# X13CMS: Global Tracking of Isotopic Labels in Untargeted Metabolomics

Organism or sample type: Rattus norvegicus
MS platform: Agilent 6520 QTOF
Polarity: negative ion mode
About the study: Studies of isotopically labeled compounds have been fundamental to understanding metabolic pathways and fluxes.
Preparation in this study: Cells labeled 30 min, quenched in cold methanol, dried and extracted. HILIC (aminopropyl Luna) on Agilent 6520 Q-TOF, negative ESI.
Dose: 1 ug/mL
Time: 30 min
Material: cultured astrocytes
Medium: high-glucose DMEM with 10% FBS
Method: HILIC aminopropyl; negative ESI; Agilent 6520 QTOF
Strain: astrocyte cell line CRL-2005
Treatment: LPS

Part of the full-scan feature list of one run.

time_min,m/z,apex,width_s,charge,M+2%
7.75,333.089,3.5e5,9,1,7
7.75,115.039,1.9e5,9,1,-
7.75,192.047,1.3e5,9,1,-
7.75,301.121,9.0e4,9,-,-
7.75,177.090,3.7e4,8,-,-
7.75,289.099,2.8e4,10,-,-
7.75,363.172,2.5e4,9,-,-
7.75,295.101,1.7e4,8,-,-
7.77,519.171,8.9e5,9,1,8
7.77,513.150,1.5e5,8,1,29
7.77,518.167,4.2e4,9,-,-
7.86,435.192,6.7e4,11,1,-
7.86,249.109,3.7e4,12,-,-
7.86,505.190,2.4e4,9,-,-
7.86,83.024,1.7e4,11,-,-
7.88,429.171,1.5e4,10,-,-
7.89,323.104,4.4e4,10,1,-
7.92,493.192,4.0e6,12,1,8
7.92,307.110,2.1e6,12,1,7
7.92,487.172,7.8e5,12,1,19
7.92,492.188,1.9e5,11,-,-
7.92,229.132,6.7e4,11,1,-
7.92,233.091,1.7e4,11,-,-
7.96,243.169,2.8e4,23,-,-
7.99,429.251,3.3e4,22,-,-
8.11,131.038,4.6e4,88,-,-
8.13,91.031,4.2e4,143,-,-
8.13,221.052,2.4e4,210,-,-
8.17,243.060,6.9e4,50,-,-
8.19,278.116,1.8e4,123,-,-
8.21,289.099,2.8e4,23,-,-
8.21,255.111,2.3e4,25,-,-
8.22,187.079,1.0e5,133,-,-
8.24,333.089,5.0e5,22,1,7
8.30,100.030,2.3e4,138,-,-
8.33,110.044,1.0e5,136,-,-
8.38,246.099,2.2e4,141,-,-
8.39,498.285,6.8e4,25,1,-
8.41,136.050,1.5e5,139,-,-
8.41,373.161,3.4e4,122,-,-
